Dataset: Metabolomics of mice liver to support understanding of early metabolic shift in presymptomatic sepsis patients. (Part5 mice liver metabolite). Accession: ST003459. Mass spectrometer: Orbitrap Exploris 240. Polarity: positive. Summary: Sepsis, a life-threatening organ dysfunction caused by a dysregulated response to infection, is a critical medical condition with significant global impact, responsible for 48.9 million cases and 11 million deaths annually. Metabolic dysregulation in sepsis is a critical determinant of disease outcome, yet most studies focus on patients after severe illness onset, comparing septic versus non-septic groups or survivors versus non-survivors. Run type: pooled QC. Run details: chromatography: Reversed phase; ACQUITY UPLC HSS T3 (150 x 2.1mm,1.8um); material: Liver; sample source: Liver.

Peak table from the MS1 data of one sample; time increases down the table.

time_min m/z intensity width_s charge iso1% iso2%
7.76 249.149 5.1e5 4 - - -
7.77 235.133 4.6e5 5 - - -
7.77 83.086 3.3e5 3 - - -
7.78 109.101 1.0e6 4 - - -
7.80 155.107 5.9e5 9 - - -
7.81 346.222 7.9e5 3 - - -
7.82 225.043 1.4e6 3 - - -
7.82 237.079 9.2e5 3 - - -
7.82 264.055 8.1e5 3 - - -
7.82 265.053 6.4e5 3 - - -
7.82 219.138 3.7e5 3 - - -
7.83 240.196 4.9e5 4 - - -
7.83 183.138 2.9e5 10 - - -
7.85 170.154 7.7e5 3 - - -
7.85 237.157 6.5e5 3 - - -
7.85 215.164 4.8e5 5 - - -
7.85 100.076 3.1e5 9 - - -
7.86 265.104 9.8e5 3 - - -
7.86 308.170 5.4e5 3 - - -
7.86 237.146 5.0e5 4 - - -
7.87 317.243 7.1e5 3 - - -
7.87 102.091 3.1e5 5 - - -
7.89 174.992 1.4e6 3 - - -
7.89 534.255 1.0e6 3 - - -
7.89 348.990 7.1e5 3 - - -
7.89 350.987 6.5e5 3 - - -
7.89 254.994 5.8e5 3 - - -
7.89 98.984 5.4e5 3 - - -
7.89 176.989 4.8e5 3 - - -
7.89 304.894 4.3e5 72 - - -
7.90 392.228 5.5e5 3 - - -
7.90 244.206 4.4e5 3 - - -
7.90 226.951 2.1e5 55 - - -
7.91 207.174 1.8e5 7 - - -
7.93 202.180 7.9e5 3 - - -
7.93 266.139 4.1e5 3 - - -
7.93 197.154 3.0e5 19 - - -
7.93 308.900 1.6e5 8 - - -
7.94 242.212 5.0e5 4 - - -
7.95 620.291 9.1e5 3 - - -
7.95 369.384 3.0e5 17 - - -
7.95 87.044 1.6e5 7 - - -
7.97 225.149 1.4e6 3 - - -
7.97 396.274 3.2e5 3 - - -
7.97 753.921 2.4e5 7 - - -
7.97 217.143 2.2e5 5 - - -
7.97 203.128 2.2e5 5 - - -
7.98 81.070 1.3e6 3 - - -
7.98 139.148 1.2e6 3 - - -
7.98 179.107 6.4e5 3 - - -
7.98 97.101 5.3e5 3 - - -
7.98 177.127 4.9e5 3 - - -
7.98 299.062 3.3e5 9 - - -
7.98 87.077 3.2e5 39 - - -
7.98 277.179 3.1e5 4 - - -
7.98 167.107 2.1e5 67 - - -
7.98 123.117 1.6e5 73 - - -
7.99 309.204 5.5e5 4 - - -
7.99 427.317 3.6e5 3 - - -
7.99 187.148 3.0e5 3 - - -
7.99 205.159 3.0e5 3 - - -
8.00 213.185 2.1e5 14 - - -
8.01 209.154 1.3e6 3 - - -
8.01 225.196 1.3e6 3 - - -
8.01 340.348 2.8e5 19 - - -
8.01 213.149 2.6e5 11 - - -
8.01 179.143 1.4e5 3 - - -
8.02 361.327 7.4e5 20 - - -
8.02 228.269 6.8e5 3 - - -
8.02 285.206 3.4e5 5 - - -
8.02 267.195 2.6e5 10 - - -
8.02 181.122 2.5e5 8 - - -
8.02 231.159 2.3e5 7 - - -
8.02 339.214 2.2e5 3 - - -
8.02 307.188 1.9e5 3 - - -
8.02 269.174 1.9e5 20 - - -
8.03 295.190 5.3e5 3 - - -
8.03 318.281 4.3e5 3 - - -
8.03 446.238 3.6e5 3 - - -
8.03 297.242 2.5e5 3 - - -
8.03 793.592 2.3e5 13 - - -
8.04 376.298 5.8e5 20 - - -
8.04 198.185 3.8e5 3 - - -
8.04 249.148 1.5e5 3 - - -
8.06 288.290 1.0e6 6 - - -
8.06 382.301 9.1e5 10 1 14 -
8.06 227.201 7.0e5 3 - - -
8.06 384.274 3.4e5 5 - - -
8.07 302.269 1.4e6 3 - - -
8.07 437.194 1.0e6 3 - - -
8.07 446.254 9.3e5 3 - - -
8.07 119.086 8.9e5 3 - - -
8.07 460.270 3.9e5 3 - - -
8.07 281.138 3.6e5 3 - - -
8.07 184.170 3.3e5 3 - - -
8.07 319.175 2.8e5 3 - - -
8.07 223.169 2.5e5 22 - - -
8.07 115.112 2.4e5 3 - - -
8.07 183.174 1.8e5 10 - - -
8.09 341.305 1.0e6 10 1 22 -
8.09 397.271 3.5e5 11 - - -
8.09 173.154 3.3e5 4 - - -
8.09 217.106 1.6e5 43 - - -
8.09 102.128 1.6e5 47 - - -
8.09 71.086 1.3e5 43 - - -
8.10 616.177 7.9e5 3 1 43 -
8.10 219.138 7.3e5 4 - - -
8.10 254.211 4.1e5 6 - - -
8.10 271.188 3.0e5 4 - - -
8.11 230.248 7.9e5 3 - - -
8.11 225.185 2.0e5 5 - - -
8.11 203.081 1.5e5 10 - - -
8.12 214.253 4.7e5 3 - - -
8.12 283.188 2.9e5 5 - - -
8.12 225.128 2.3e5 3 - - -
8.12 193.159 2.2e5 7 - - -
8.12 97.065 1.2e5 5 - - -
8.13 189.112 6.5e5 3 - - -
8.13 331.217 3.3e5 3 - - -
8.13 377.301 2.0e5 15 - - -
8.13 196.170 2.0e5 40 - - -
8.13 175.148 1.6e5 4 - - -
8.13 133.086 1.5e5 15 - - -
8.14 249.146 8.6e5 3 - - -
8.14 129.055 7.1e5 3 - - -
8.14 706.328 6.1e5 3 - - -
8.14 143.070 4.7e5 3 - - -
8.14 253.180 4.2e5 7 - - -
8.14 430.347 3.7e5 3 - - -
8.14 149.133 2.6e5 3 - - -
8.14 244.191 2.2e5 4 - - -
8.14 503.822 1.6e5 5 - - -
8.14 169.086 1.5e5 62 - - -
8.14 371.315 1.4e5 7 - - -
8.14 153.091 1.4e5 13 - - -
8.14 141.091 1.4e5 5 - - -
8.15 278.209 1.3e6 3 1 18 -
8.15 310.235 9.3e5 3 - - -
8.15 135.117 3.4e5 4 - - -
8.15 153.127 3.3e5 3 - - -
8.15 253.141 2.8e5 4 - - -
8.15 219.174 2.7e5 6 - - -
8.15 116.107 1.8e5 50 - - -
8.15 450.825 1.7e5 51 - - -
8.15 269.210 1.7e5 7 - - -
8.16 221.117 1.2e6 3 - - -
8.16 290.269 1.1e6 3 - - -
8.16 277.180 9.2e5 3 - - -
8.16 135.080 4.4e5 3 - - -
8.16 294.206 3.5e5 3 - - -
8.16 149.096 2.8e5 3 - - -
8.16 237.185 2.5e5 18 - - -
8.16 239.201 2.3e5 3 - - -
8.16 197.190 1.4e5 5 - - -
8.16 217.068 1.2e5 7 - - -
8.16 91.054 1.2e5 4 - - -
8.16 228.232 1.2e5 7 - - -
8.16 324.274 1.2e5 6 - - -
8.17 182.009 2.1e5 3 - - -
8.17 245.100 2.0e5 53 - - -
8.17 281.247 1.4e5 40 - - -
8.18 85.065 1.3e5 42 - - -
8.20 136.022 1.2e5 37 - - -
8.21 252.172 2.6e5 3 - - -
8.21 382.837 2.4e5 59 - - -
8.21 217.162 2.1e5 7 - - -
8.21 849.032 1.8e5 5 - - -
8.21 186.149 1.4e5 41 - - -
8.22 347.125 1.2e6 4 1 28 -
8.22 311.128 5.5e5 3 - - -
8.22 223.075 3.4e5 4 - - -
8.22 451.353 2.5e5 3 - - -
8.22 356.186 2.1e5 5 - - -
8.22 363.099 1.9e5 3 - - -
8.23 230.248 4.9e5 3 - - -
8.23 344.243 2.6e5 3 - - -
8.23 358.222 1.9e5 3 - - -
8.23 130.086 1.2e5 15 - - -
8.23 271.227 1.2e5 5 - - -
8.24 177.055 7.7e5 3 - - -
8.24 163.039 4.9e5 5 - - -
8.24 251.128 4.2e5 3 - - -
8.24 129.127 2.7e5 3 - - -
8.24 237.079 2.7e5 5 - - -
8.24 217.143 2.2e5 12 - - -
8.25 239.162 9.0e5 5 - - -
8.25 223.118 1.5e5 42 - - -
8.26 579.863 1.0e6 3 2 49 -
8.26 111.117 9.1e5 5 - - -
8.26 304.300 7.8e5 3 - - -
8.26 263.082 5.1e5 4 - - -
8.26 342.170 2.0e5 3 - - -
8.26 173.078 1.6e5 39 - - -
8.26 678.338 1.4e5 8 - - -
8.26 200.173 1.2e5 5 - - -
8.26 115.038 1.2e5 5 - - -
8.27 229.143 7.6e5 3 - - -
8.27 99.008 3.3e5 3 - - -
8.27 121.101 1.4e5 11 - - -
8.27 388.254 1.3e5 33 - - -
8.28 469.296 1.1e6 4 - - -
8.28 315.093 1.0e6 3 - - -
8.28 337.075 9.5e5 3 - - -
8.28 491.811 7.8e5 3 - - -
8.28 447.283 7.8e5 3 - - -
8.28 332.120 6.9e5 3 - - -
8.28 224.062 6.7e5 3 - - -
8.28 225.061 6.6e5 3 - - -
8.28 299.062 6.2e5 3 - - -
8.28 298.082 5.5e5 3 - - -
8.28 788.480 5.4e5 3 - - -
8.28 288.253 5.4e5 3 - - -
8.28 430.888 5.1e5 3 - - -
8.28 425.270 4.3e5 3 - - -
8.28 832.505 4.1e5 3 - - -
8.28 432.885 4.1e5 3 - - -
8.28 299.078 3.7e5 3 - - -
8.28 452.870 2.7e5 3 - - -
8.28 278.888 1.4e5 38 - - -
8.28 97.065 1.3e5 7 - - -
8.29 268.227 7.3e5 5 - - -
8.29 744.453 4.7e5 3 - - -
8.29 243.195 2.2e5 9 - - -
8.29 290.209 2.2e5 5 - - -
8.29 683.294 2.0e5 42 - - -
8.29 225.185 1.3e5 38 - - -
8.30 217.068 1.3e5 3 - - -
8.32 325.201 5.7e5 3 - - -
8.32 689.426 4.2e5 4 2 85 -
8.32 337.271 3.6e5 11 - - -
8.32 711.440 2.5e5 3 2 96 -
8.32 207.174 1.3e5 14 - - -
8.33 667.414 8.7e5 4 2 76 -
8.33 185.154 4.0e5 4 - - -
8.33 167.143 3.4e5 3 - - -
8.33 267.157 2.4e5 3 - - -
8.33 149.132 1.7e5 3 - - -
8.33 315.289 1.3e5 5 - - -
8.33 725.520 1.2e5 4 - - -
8.34 107.086 1.5e5 42 - - -
8.34 123.080 1.2e5 29 - - -
8.35 249.183 1.1e6 3 - - -
8.35 191.179 9.6e5 4 - - -
8.35 209.190 9.5e5 3 - - -
8.35 310.201 7.3e5 3 - - -
8.35 135.117 4.5e5 4 - - -
8.35 153.127 3.6e5 3 - - -
8.35 315.157 3.0e5 3 - - -
8.35 333.300 1.2e5 29 - - -
8.36 294.206 1.1e6 3 - - -
8.36 920.558 6.5e5 3 1 69 -
8.36 221.117 4.7e5 4 - - -
8.36 964.583 3.6e5 3 - - -
8.36 272.258 3.3e5 3 - - -
8.36 460.781 2.6e5 9 - - -
8.36 438.769 2.4e5 3 - - -
8.36 127.956 1.4e5 12 - - -
8.36 90.091 1.3e5 36 - - -
8.37 832.506 1.3e6 3 1 44 -
8.37 876.532 8.5e5 3 1 50 -
8.37 307.248 2.4e5 5 - - -
8.37 183.174 1.5e5 11 - - -
8.37 298.877 1.4e5 41 - - -
8.38 175.096 8.9e5 3 - - -
8.38 403.257 6.9e5 3 2 49 -
8.38 211.169 5.3e5 9 - - -
8.38 101.023 4.7e5 3 - - -
8.38 436.270 4.4e5 3 - - -
8.38 119.034 4.3e5 3 - - -
8.38 269.173 3.1e5 3 - - -
8.38 392.243 2.4e5 3 - - -
8.38 685.436 1.5e5 41 - - -
8.38 283.175 1.3e5 28 - - -
8.38 288.922 1.2e5 36 - - -
8.39 568.348 1.4e6 3 1 28 -
8.39 524.322 1.0e6 3 1 29 -
8.39 480.296 5.8e5 3 1 33 -
8.40 217.068 1.3e5 24 - - -
8.41 367.257 4.1e5 3 - - -
8.41 267.925 1.5e5 43 - - -
8.41 197.154 1.3e5 7 - - -
8.41 415.212 1.2e5 3 - - -
8.43 104.071 1.5e5 3 - - -
8.44 189.073 1.3e6 73 - - -
8.44 297.204 6.1e5 70 - - -
8.44 183.102 4.9e5 5 - - -
8.44 256.191 3.9e5 3 - - -
8.44 330.227 3.5e5 3 - - -
8.44 86.060 2.8e5 3 - - -
8.44 165.091 2.3e5 3 - - -
8.44 296.222 2.0e5 3 - - -
8.44 102.091 1.4e5 46 - - -
8.45 310.201 7.4e5 3 - - -
8.45 205.159 4.6e5 3 - - -
8.45 368.301 4.3e5 3 - - -
8.45 353.266 3.1e5 60 - - -
8.45 135.080 2.4e5 4 - - -
8.45 265.180 2.2e5 4 - - -
8.45 226.141 1.5e5 30 - - -
8.46 198.185 3.0e5 5 - - -
8.47 301.248 5.8e5 3 - - -
8.47 289.194 2.8e5 3 - - -
8.48 291.195 1.1e6 4 1 19 -
8.48 331.188 8.6e5 4 1 18 -
8.48 165.055 3.3e5 3 - - -
8.48 253.143 3.3e5 5 - - -
8.48 197.081 2.0e5 3 - - -
8.48 307.248 2.0e5 3 - - -
8.48 347.162 1.4e5 3 - - -
8.49 133.086 1.4e5 23 - - -
8.50 365.278 6.8e5 3 - - -
8.50 240.232 3.1e5 3 - - -
8.50 186.185 3.0e5 4 - - -
8.50 540.426 1.6e5 10 - - -
8.50 293.175 1.4e5 7 - - -
8.51 280.248 8.5e5 3 - - -
8.51 263.222 4.3e5 4 - - -
8.51 315.135 3.5e5 4 - - -
8.53 221.117 1.3e6 4 1 14 -
8.53 238.144 6.2e5 3 - - -
8.53 294.206 4.6e5 3 - - -
8.53 320.243 3.9e5 6 - - -
8.54 230.211 3.6e5 5 - - -
8.54 288.225 1.7e5 47 - - -
8.54 313.237 1.4e5 6 - - -
8.55 594.396 1.9e5 3 - - -
8.55 367.245 1.5e5 3 - - -
8.55 335.219 1.2e5 3 - - -
8.56 485.811 1.4e6 3 - - -
8.56 294.920 7.7e5 5 - - -
8.56 503.822 6.2e5 4 - - -
8.56 253.214 2.1e5 9 - - -
8.56 382.296 1.7e5 3 - - -
8.56 83.060 1.4e5 41 - - -
8.61 235.169 1.2e6 3 1 13 -
8.61 256.300 8.1e5 5 1 22 -
8.61 241.216 1.7e5 31 - - -
8.62 703.508 1.4e5 20 - - -
8.62 127.956 1.3e5 20 - - -
8.63 87.083 5.5e5 3 - - -
8.65 247.167 1.8e5 4 - - -
8.65 213.185 1.4e5 26 - - -
8.66 337.246 1.4e5 6 - - -
8.66 169.122 1.2e5 24 - - -
8.67 267.157 8.3e5 3 - - -
8.67 129.054 7.0e5 3 - - -
8.67 189.112 6.9e5 3 - - -
8.67 87.044 5.5e5 4 - - -
8.67 101.060 2.8e5 7 - - -
8.67 316.321 2.7e5 3 - - -
8.67 255.123 1.6e5 3 - - -
8.67 73.066 1.4e5 9 - - -
8.69 332.280 5.3e5 3 - - -
8.69 337.235 5.0e5 3 - - -
8.69 279.232 4.0e5 3 - - -
8.70 382.295 5.0e5 3 - - -
8.70 297.242 4.9e5 3 - - -
8.70 315.253 3.3e5 3 - - -
8.70 181.159 1.5e5 7 - - -
8.71 315.264 7.5e5 7 1 19 -
8.71 294.920 4.6e5 3 - - -
8.71 503.822 3.9e5 4 - - -
8.72 682.290 5.4e5 57 - - -
8.73 186.185 2.1e5 4 - - -
8.74 288.253 2.2e5 4 - - -
8.74 681.996 1.3e5 4 - - -
8.76 219.174 3.8e5 8 - - -
8.77 212.201 5.0e5 4 - - -
8.77 98.984 3.5e5 3 - - -
8.77 279.204 3.5e5 3 - - -
8.77 163.075 3.1e5 5 - - -
8.77 177.127 2.9e5 5 - - -
8.77 211.109 2.6e5 5 - - -
8.77 155.047 1.5e5 3 - - -
8.77 301.141 1.2e5 38 - - -
8.78 660.308 2.8e5 75 - - -
8.78 167.091 2.3e5 80 - - -
8.78 193.122 1.7e5 3 - - -
8.78 553.408 1.5e5 13 - - -
8.78 175.112 1.2e5 3 - - -
8.79 84.081 1.4e5 24 - - -
8.80 179.064 2.2e5 11 - - -
8.80 336.931 2.0e5 83 - - -
8.80 331.284 2.0e5 71 - - -
8.80 308.900 2.0e5 67 - - -
8.80 269.211 1.8e5 8 - - -
8.80 432.280 1.7e5 38 - - -
8.81 540.269 1.4e6 3 1 51 -
8.81 467.239 1.3e6 3 1 27 -
8.81 863.586 8.6e5 3 1 46 -
8.81 91.738 8.4e5 3 - - -
8.81 879.549 7.9e5 3 1 63 -
8.81 93.628 6.3e5 3 - - -
8.81 457.357 5.3e5 3 - - -
8.81 868.656 4.9e5 3 1 48 -
8.81 474.354 4.0e5 3 - - -
8.81 412.336 4.0e5 3 - - -
8.81 503.289 3.8e5 5 - - -
8.81 413.320 3.5e5 3 - - -
8.81 613.169 3.4e5 3 - - -
